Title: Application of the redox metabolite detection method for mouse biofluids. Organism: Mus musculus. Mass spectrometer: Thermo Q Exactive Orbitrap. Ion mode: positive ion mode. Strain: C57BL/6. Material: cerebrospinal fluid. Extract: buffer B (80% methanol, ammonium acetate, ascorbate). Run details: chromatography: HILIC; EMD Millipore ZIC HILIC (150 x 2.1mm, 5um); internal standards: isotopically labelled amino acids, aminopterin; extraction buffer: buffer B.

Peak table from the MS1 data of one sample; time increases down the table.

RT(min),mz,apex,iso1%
6.83,422.383,1.5e4,-
6.83,404.858,1.4e4,-
6.85,322.909,5.0e4,-
6.85,166.107,4.6e4,-
6.85,186.944,2.8e4,-
6.85,215.164,2.2e4,-
6.85,220.199,1.9e4,-
6.85,165.113,1.8e4,-
6.85,393.289,1.8e4,-
6.88,304.899,3.8e4,-
6.88,137.096,1.9e4,-
6.88,338.341,1.9e4,-
6.88,163.112,1.8e4,-
6.88,251.089,1.7e4,-
6.90,98.984,4.0e4,-
6.90,257.074,3.6e4,-
6.90,471.105,2.2e4,-
6.90,125.038,2.1e4,-
6.90,254.175,1.4e4,-
6.93,400.887,3.2e4,-
6.93,266.914,2.8e4,-
6.93,522.384,2.5e4,-
6.93,196.126,2.0e4,-
6.93,307.113,1.8e4,-
6.93,361.222,1.6e4,-
6.95,244.079,4.5e4,-
6.95,274.910,3.6e4,-
6.95,188.129,2.7e4,-
6.95,411.178,1.8e4,-
6.95,242.284,1.7e4,-
6.98,173.056,5.0e4,-
6.98,127.050,2.1e4,-
6.98,877.802,2.0e4,-
6.98,340.882,1.5e4,-
7.00,521.381,5.5e4,-
7.00,195.038,4.1e4,-
7.00,535.264,3.4e4,-
7.00,243.170,3.2e4,-
7.00,218.113,3.0e4,-
7.00,197.154,2.8e4,-
7.00,166.072,2.7e4,-
7.00,162.929,2.6e4,-
7.00,489.361,2.4e4,-
7.00,316.188,2.4e4,-
7.00,878.812,2.1e4,-
7.00,417.237,2.1e4,-
7.00,151.075,2.0e4,-
7.00,343.188,1.9e4,-
7.00,148.097,1.9e4,-
7.00,200.201,1.8e4,-
7.00,100.024,1.7e4,-
7.00,120.972,1.7e4,-
7.03,72.081,4.0e4,-
7.03,203.139,3.5e4,-
7.03,129.102,2.8e4,-
7.03,250.891,2.3e4,-
7.03,168.064,2.3e4,-
7.03,118.065,2.0e4,-
7.03,214.082,1.9e4,-
7.03,126.091,1.7e4,-
7.03,658.509,1.4e4,-
7.05,236.113,2.6e4,-
7.05,175.112,2.4e4,-
7.05,170.117,1.8e4,-
7.05,243.936,1.5e4,-
7.05,165.091,1.5e4,-
7.08,158.190,1.8e4,-
7.08,154.123,1.6e4,-
7.08,193.134,1.5e4,-
7.10,145.024,4.2e4,-
7.10,203.223,3.7e4,-
7.10,123.097,1.7e4,-
7.13,74.060,2.3e4,-
7.13,215.164,2.1e4,-
7.13,194.154,1.9e4,-
7.13,223.169,1.8e4,-
7.16,306.080,2.1e4,-
7.16,128.071,2.0e4,-
7.16,159.065,2.0e4,-
7.16,191.128,1.9e4,-
7.16,221.138,1.7e4,-
7.16,283.225,1.5e4,-
7.18,261.108,3.3e4,-
7.18,317.149,3.0e4,-
7.18,166.972,2.4e4,-
7.18,278.247,2.2e4,-
7.18,222.097,2.1e4,-
7.18,155.047,2.1e4,-
7.18,372.319,2.1e4,-
7.18,496.420,2.0e4,-
7.18,539.162,1.9e4,-
7.18,266.914,1.7e4,-
7.18,129.091,1.6e4,-
7.18,87.044,1.6e4,-
7.21,189.073,3.8e4,-
7.21,164.136,2.2e4,-
7.21,168.138,2.1e4,-
7.21,116.107,2.0e4,-
7.21,251.070,2.0e4,-
7.21,124.041,1.7e4,-
